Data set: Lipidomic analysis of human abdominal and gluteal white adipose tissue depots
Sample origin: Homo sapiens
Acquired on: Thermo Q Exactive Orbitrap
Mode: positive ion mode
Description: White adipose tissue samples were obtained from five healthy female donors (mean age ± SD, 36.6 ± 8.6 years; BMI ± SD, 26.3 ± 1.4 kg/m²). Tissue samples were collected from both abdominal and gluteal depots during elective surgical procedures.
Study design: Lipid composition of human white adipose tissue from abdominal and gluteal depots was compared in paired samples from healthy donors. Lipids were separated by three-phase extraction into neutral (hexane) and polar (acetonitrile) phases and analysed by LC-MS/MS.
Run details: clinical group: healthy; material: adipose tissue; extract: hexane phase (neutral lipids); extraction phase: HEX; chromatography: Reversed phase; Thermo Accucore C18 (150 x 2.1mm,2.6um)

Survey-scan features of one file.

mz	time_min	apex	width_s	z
699.7977	29.24	8.7e4	16	-
427.8476	29.29	1.8e5	439	-
468.8162	29.29	1.7e5	371	-
373.2957	29.29	9.2e4	77	-
605.5517	29.29	9.1e4	19	-
478.1794	29.29	8.3e4	16	-
363.3113	29.33	9.6e4	69	-
556.4948	29.38	9.2e4	24	-
552.4119	29.38	8.7e4	11	-
330.0091	29.42	1.8e5	444	-
269.2481	29.42	1.6e5	535	-
282.2799	29.42	9.4e4	27	-
799.6808	29.42	8.5e4	19	-
258.1366	29.46	9.4e4	107	-
924.7517	29.46	9.0e4	24	-
470.3339	29.46	8.1e4	16	-
442.3711	29.51	1.3e5	401	-
299.2223	29.51	1.2e5	195	-
557.4463	29.51	9.6e4	64	-
917.8005	29.55	9.0e4	32	-
496.4221	29.60	3.2e5	627	-
263.1649	29.60	9.7e4	83	-
522.3862	29.60	9.0e4	43	-
858.7608	29.60	9.0e4	16	-
521.4579	29.64	8.4e4	24	-
342.8694	29.69	3.5e5	434	-
470.8131	29.73	1.5e5	365	-
353.2310	29.73	8.8e4	16	-
272.2590	29.78	6.8e5	598	-
335.2213	29.86	1.1e5	338	-
550.2192	29.86	9.4e4	27	-
615.4868	29.86	9.1e4	13	-
271.1898	29.86	8.2e4	32	-
596.4379	29.95	9.7e4	40	-
497.8323	29.95	9.3e4	29	-
556.4949	29.95	8.8e4	19	-
288.9559	30.00	1.3e5	344	-
845.7460	30.00	9.1e4	16	-
454.2939	30.00	9.1e4	45	-
370.1292	30.04	2.4e5	501	-
738.6622	30.04	1.1e5	51	-
497.4257	30.04	8.8e4	35	-
464.9127	30.09	1.0e5	56	-
335.2573	30.09	1.0e5	29	-
863.7538	30.09	9.1e4	32	-
284.9108	30.13	2.4e5	476	-
779.6610	30.13	1.1e5	170	-
637.5623	30.13	1.0e5	24	-
711.5983	30.13	9.7e4	75	-
381.2258	30.18	1.1e5	263	-
656.5839	30.18	1.1e5	98	-
869.6988	30.18	1.1e5	69	-
284.3319	30.18	9.2e4	21	-
468.3908	30.26	4.0e5	585	-
359.8595	30.26	9.4e4	43	-
267.1725	30.31	1.9e5	501	-
686.2032	30.31	1.9e5	506	-
604.7915	30.31	1.5e5	314	-
674.7760	30.31	1.2e5	250	-
931.8534	30.31	1.2e5	19	-
388.2552	30.31	1.0e5	91	-
344.8664	30.35	2.1e5	436	-
371.1020	30.35	9.2e4	16	-
410.8573	30.40	6.0e5	415	-
536.8039	30.40	1.7e5	338	-
299.2223	30.40	1.1e5	167	-
507.8608	30.40	9.2e4	88	-
521.4580	30.40	9.0e4	43	-
412.8542	30.44	3.9e5	428	-
531.4096	30.44	1.0e5	21	-
420.9691	30.44	9.6e4	24	-
954.7582	30.44	8.5e4	45	-
475.3111	30.49	8.9e4	29	-
315.2537	30.53	1.4e5	444	-
271.1896	30.53	8.8e4	24	-
919.8158	30.57	1.1e5	208	-
486.3800	30.57	1.0e5	96	-
917.8013	30.57	9.7e4	16	-
637.5623	30.57	9.3e4	19	-
341.2331	30.57	9.2e4	40	-
614.4836	30.62	2.8e5	582	-
416.3550	30.62	9.8e4	53	-
606.7885	30.66	1.4e5	325	-
575.8488	30.66	8.8e4	19	-
363.3113	30.71	9.1e4	61	-
337.2357	30.75	1.3e5	287	-
356.2892	30.75	1.0e5	80	-
635.8814	30.75	9.7e4	37	-
867.7846	30.75	8.9e4	19	-
891.8239	30.80	1.0e5	24	-
369.2643	30.80	8.0e4	16	-
268.1995	30.84	1.6e5	471	-
553.4612	30.84	1.3e5	125	-
738.6620	30.84	1.0e5	82	-
317.1157	30.84	9.8e4	27	-
446.3485	30.84	9.7e4	74	-
335.2574	30.88	8.9e4	16	-
303.1586	30.93	9.2e4	43	-
863.7545	30.93	9.0e4	35	-
702.5381	30.97	1.1e5	104	-
313.3665	31.02	1.6e5	484	-
251.1640	31.02	1.2e5	335	-
672.7789	31.06	1.2e5	274	-
699.7979	31.06	9.5e4	69	-
665.4619	31.06	8.9e4	24	-
420.9690	31.06	8.8e4	48	-
537.5371	31.19	9.8e4	43	-
263.1650	31.19	9.0e4	21	-
453.3264	31.24	2.2e5	577	-
455.3145	31.24	1.6e5	406	-
779.6608	31.24	9.8e4	40	-
552.4117	31.24	9.5e4	61	-
493.3515	31.28	1.8e5	442	-
497.4257	31.28	9.7e4	43	-
641.5922	31.28	7.9e4	16	-
252.1893	31.37	1.4e5	468	-
470.3339	31.37	9.1e4	29	-
351.2534	31.37	8.9e4	13	-
257.1001	31.42	1.1e5	207	-
886.7672	31.46	1.5e5	141	-
388.2552	31.46	8.9e4	21	-
261.0775	31.50	1.8e5	384	-
459.3034	31.50	1.1e5	88	-
742.7635	31.50	1.0e5	106	-
486.3800	31.50	1.0e5	29	-
469.3303	31.55	2.6e5	433	-
390.3225	31.55	1.0e5	21	-
448.3513	31.55	9.6e4	93	-
343.1321	31.55	9.2e4	21	-
336.1294	31.59	3.7e5	439	-
406.9538	31.59	9.7e4	13	-
454.2941	31.59	9.4e4	64	-
363.3114	31.59	8.9e4	61	-
441.2988	31.64	7.2e5	431	-
478.8451	31.68	4.8e5	379	-
488.9571	31.68	1.4e5	226	-
631.8106	31.68	1.2e5	287	-
954.7576	31.68	1.1e5	109	-
475.3109	31.68	1.0e5	80	-
269.1752	31.68	9.7e4	90	-
569.4349	31.73	2.2e5	271	-
522.3863	31.73	1.0e5	74	-
279.1806	31.73	9.9e4	96	-
655.3369	31.73	9.9e4	50	-
740.7664	31.77	1.2e5	186	-
619.3533	31.77	9.8e4	72	-
711.5983	31.77	8.8e4	40	-
750.7952	31.81	2.7e5	229	-
605.5514	31.81	1.0e5	64	-
550.2190	31.81	9.6e4	21	-
252.9978	31.86	2.4e5	503	-
557.8649	31.86	1.1e5	61	-
888.8046	31.86	9.2e4	24	-
464.9127	31.86	9.1e4	21	-
432.9195	31.86	9.0e4	53	-
352.9848	31.86	8.4e4	21	-
450.8968	31.90	1.1e5	173	-
742.7636	31.90	9.4e4	19	-
556.9446	31.90	9.2e4	53	-
416.3551	31.90	8.1e4	37	-
614.8201	31.95	3.9e5	263	-
752.7924	31.95	1.8e5	229	-
820.7804	31.95	1.5e5	189	-
284.9940	31.95	1.4e5	287	-
293.1738	31.95	1.3e5	325	-
388.2553	31.95	1.0e5	16	-
271.1895	31.95	9.5e4	58	-
294.2151	31.95	9.0e4	61	-
894.8079	31.95	9.0e4	45	-
552.4121	31.99	9.9e4	21	-
371.1020	31.99	9.3e4	29	-
415.2736	32.04	3.4e5	431	-
442.3024	32.04	2.3e5	434	-
352.8983	32.08	1.2e6	306	-
351.2534	32.08	9.8e4	43	-
480.8419	32.17	3.1e5	404	-
592.5425	32.21	1.2e5	40	-
425.2159	32.26	3.6e5	468	-
685.4374	32.26	2.7e5	401	-
394.3028	32.26	2.3e5	420	-
430.2441	32.26	2.1e5	263	-
391.1081	32.26	2.1e5	327	-
385.1550	32.26	1.9e5	398	-
818.7824	32.26	1.9e5	239	-
385.2356	32.26	1.5e5	376	-
364.3428	32.26	1.3e5	387	-
605.5514	32.26	9.0e4	21	-
512.4170	32.30	3.6e5	601	-
616.8172	32.30	2.5e5	258	-
429.2622	32.30	2.2e5	341	-
684.8048	32.30	2.1e5	239	-
546.8328	32.35	4.4e5	298	-
354.8952	32.35	4.2e5	303	-
682.8077	32.35	3.2e5	245	-
548.8297	32.35	2.9e5	290	-
659.2889	32.35	1.7e5	387	-
699.7975	32.35	1.0e5	64	-
448.3514	32.35	8.8e4	21	-
420.8860	32.39	1.7e6	287	1
393.2996	32.39	9.1e5	463	-
521.3828	32.39	3.0e5	471	-
686.4407	32.39	1.3e5	290	-
267.1585	32.39	1.1e5	234	-
767.7856	32.43	9.4e4	48	-
437.8762	32.48	3.9e5	490	-
505.8642	32.48	2.9e5	501	-
369.8886	32.48	2.2e5	509	-
575.8483	32.48	1.0e5	21	-
335.1260	32.52	1.8e6	436	-
429.2413	32.52	7.4e5	290	-
573.8517	32.52	2.8e5	279	-
641.8393	32.52	2.3e5	247	-
709.8268	32.52	2.0e5	245	-
777.8144	32.52	1.7e5	186	-
845.8019	32.52	1.3e5	146	-
304.3005	32.57	1.7e6	588	1
326.3787	32.57	1.6e6	596	-
488.8738	32.57	1.4e6	253	1
556.8615	32.57	1.3e6	223	-
624.8489	32.57	1.1e6	186	-
447.9051	32.57	1.0e6	24	-
692.8365	32.57	9.6e5	141	-
259.1331	32.57	5.9e5	141	-
422.8828	32.57	5.6e5	274	-
558.8584	32.57	3.9e5	237	-
332.3318	32.57	3.6e5	548	-
626.8461	32.57	3.6e5	167	-
343.2958	32.57	3.2e5	519	-
349.0608	32.57	2.8e5	420	-
311.9298	32.57	2.7e5	202	-
348.9909	32.57	2.5e5	338	-
340.3581	32.57	2.4e5	530	-
350.9879	32.57	2.4e5	303	-
417.3464	32.57	2.3e5	157	-
342.3738	32.57	2.1e5	482	-
651.3367	32.57	1.6e5	221	-
425.1355	32.57	1.6e5	19	-
258.1367	32.57	1.4e5	128	-
303.1585	32.57	1.3e5	53	-
736.8590	32.61	1.2e6	11	-
270.9783	32.61	8.9e5	45	-
940.8215	32.61	8.5e5	11	-
515.8931	32.61	8.2e5	16	-
583.8807	32.61	8.0e5	16	-
760.8240	32.61	7.6e5	98	-
451.2315	32.61	7.0e5	221	1
719.8555	32.61	6.9e5	11	-
423.2000	32.61	6.7e5	250	1
828.8114	32.61	6.6e5	16	-
379.9174	32.61	6.1e5	130	-
651.8680	32.61	5.8e5	13	-
299.1108	32.61	5.3e5	460	-
896.7998	32.61	5.2e5	13	-
787.8429	32.61	4.9e5	13	-
964.7858	32.61	4.7e5	13	-
365.2780	32.61	4.2e5	11	-
474.9412	32.61	4.2e5	16	-
923.8168	32.61	3.8e5	11	-
855.8301	32.61	3.8e5	13	-
365.1062	32.61	3.7e5	13	-
542.9290	32.61	3.5e5	13	-
1032.7737	32.61	3.4e5	13	-
694.8338	32.61	3.2e5	128	-
406.9537	32.61	2.7e5	13	-
762.8215	32.61	2.7e5	61	-
610.9163	32.61	2.6e5	13	-
830.8094	32.61	2.2e5	35	-
1100.7606	32.61	2.2e5	16	-
294.2411	32.61	1.8e5	66	-
479.2630	32.61	1.8e5	226	-
261.1110	32.61	1.8e5	202	-
319.2253	32.61	1.3e5	226	-
457.2782	32.61	1.3e5	11	-
289.1786	32.61	1.2e5	293	-
1042.8031	32.66	1.9e6	11	-
1110.7909	32.66	1.3e6	11	-
804.8464	32.66	1.3e6	11	-
446.8888	32.66	1.2e6	11	-
872.8335	32.66	1.1e6	11	-
256.9626	32.66	9.6e5	16	-
514.8766	32.66	9.5e5	11	-
378.9010	32.66	9.4e5	11	-
1178.7783	32.66	8.6e5	11	-
668.8720	32.66	7.3e5	8	-
582.8639	32.66	7.2e5	11	-
273.1679	32.66	7.2e5	34	-
460.9255	32.66	6.1e5	13	-
1008.8091	32.66	5.9e5	11	-
650.8514	32.66	5.6e5	11	-
528.9132	32.66	5.4e5	13	-
718.8390	32.66	5.2e5	8	-
351.1000	32.66	4.7e5	24	-
786.8265	32.66	4.7e5	8	-
596.9006	32.66	4.1e5	13	-
854.8137	32.66	3.6e5	11	-
664.8875	32.66	3.6e5	13	-
392.9377	32.66	3.3e5	13	-
732.8754	32.66	3.1e5	11	-
922.8013	32.66	2.5e5	8	-
807.8242	32.66	2.1e5	11	-
304.1550	32.66	2.1e5	535	-
257.1368	32.66	2.0e5	29	-
317.1157	32.66	1.9e5	90	-
284.3318	32.66	1.9e5	19	-
271.1889	32.66	1.7e5	24	-
315.1788	32.66	1.2e5	19	-
300.8960	32.70	1.6e6	16	-
368.8836	32.70	1.4e6	16	-
436.8715	32.70	1.3e6	16	-
504.8594	32.70	1.1e6	13	-
572.8471	32.70	8.6e5	16	-
640.8345	32.70	7.0e5	16	-
776.8090	32.70	5.1e5	11	-
708.8218	32.70	4.9e5	13	-
844.7962	32.70	4.3e5	11	-
912.7833	32.70	3.2e5	11	-
980.7714	32.70	2.7e5	11	-
310.9134	32.70	2.5e5	11	-
399.1789	32.70	2.1e5	16	-
1048.7595	32.70	1.6e5	11	-
261.1314	32.70	1.2e5	19	-
255.2200	32.70	1.0e5	16	-
476.9086	32.74	1.5e5	19	-
748.8579	32.74	9.4e4	13	-
258.1109	32.74	6.6e4	16	-
408.9205	32.79	1.9e5	24	-
340.9306	32.79	1.7e5	109	-
544.8960	32.79	1.5e5	19	-
612.8829	32.79	1.3e5	19	-
714.7791	32.79	1.0e5	11	-
272.9451	32.83	2.9e5	27	-
578.8039	32.83	1.6e5	16	-
550.8531	32.83	1.2e5	16	-
646.7900	32.83	1.1e5	13	-
252.1603	32.83	9.3e4	38	-
385.8739	32.83	5.7e4	11	-
374.8402	32.88	2.8e5	16	-
442.8282	32.88	2.4e5	19	-
510.8163	32.88	1.9e5	19	-
414.8777	32.88	1.4e5	16	-
482.8655	32.88	1.2e5	16	-
254.1395	32.88	1.2e5	40	-
618.8405	32.88	8.6e4	11	-
638.4065	32.88	7.6e4	19	-
691.0371	32.88	7.2e4	32	-
655.8167	32.88	6.9e4	40	-
629.5996	32.88	6.9e4	11	-
655.6149	32.88	6.7e4	19	-
647.2117	32.88	6.7e4	22	-
656.0165	32.88	6.6e4	16	-
708.6464	32.88	6.6e4	35	-
652.7483	32.88	5.6e4	11	-
317.8863	32.88	5.3e4	11	-
835.7602	32.88	4.5e4	113	-
624.5211	32.88	4.2e4	103	-
306.8526	32.92	4.3e5	21	-
424.8982	32.92	1.9e5	24	-
346.8895	32.92	1.6e5	21	-
492.8858	32.92	1.4e5	27	-
426.8026	32.92	1.2e5	16	-
566.8300	32.92	1.1e5	16	-
560.8734	32.92	1.1e5	27	-
673.4271	32.92	8.8e4	30	-
448.7848	32.92	8.0e4	13	-
664.6212	32.92	7.9e4	11	-
420.8346	32.92	7.5e4	16	-
647.0109	32.92	7.4e4	19	-
638.2060	32.92	7.0e4	21	-
571.6999	32.92	7.0e4	22	-
601.0507	32.92	6.9e4	73	-
673.6272	32.92	6.4e4	19	-
699.8424	32.92	6.2e4	32	-
322.8266	32.92	6.2e4	11	-
623.2308	32.92	5.9e4	30	-
267.1599	32.92	4.3e4	54	-
284.8707	32.97	3.1e5	24	-
262.8887	32.97	2.4e5	27	-
430.8548	32.97	2.0e5	24	-
278.9017	32.97	1.6e5	27	-
404.8205	32.97	1.6e5	16	-
498.8425	32.97	1.5e5	19	-
382.8383	32.97	1.2e5	22	-
504.7993	32.97	1.2e5	19	-
352.8461	32.97	1.1e5	22	-
593.5460	32.97	7.8e4	35	-
572.7869	32.97	7.3e4	13	-
586.2081	32.97	7.0e4	38	-
664.8220	32.97	6.7e4	22	-
700.0430	32.97	6.6e4	32	-
682.2320	32.97	6.2e4	46	-
691.2378	32.97	6.0e4	24	-
330.8637	32.97	5.8e4	16	-
612.8237	32.97	4.7e4	11	-
571.5327	32.97	4.7e4	22	-
538.8790	32.97	4.2e4	13	-
436.8113	33.01	1.4e5	24	-
659.7524	33.01	7.8e4	19	-
600.8836	33.01	7.4e4	38	-
470.8922	33.01	7.0e4	27	-
608.2209	33.01	7.0e4	65	3
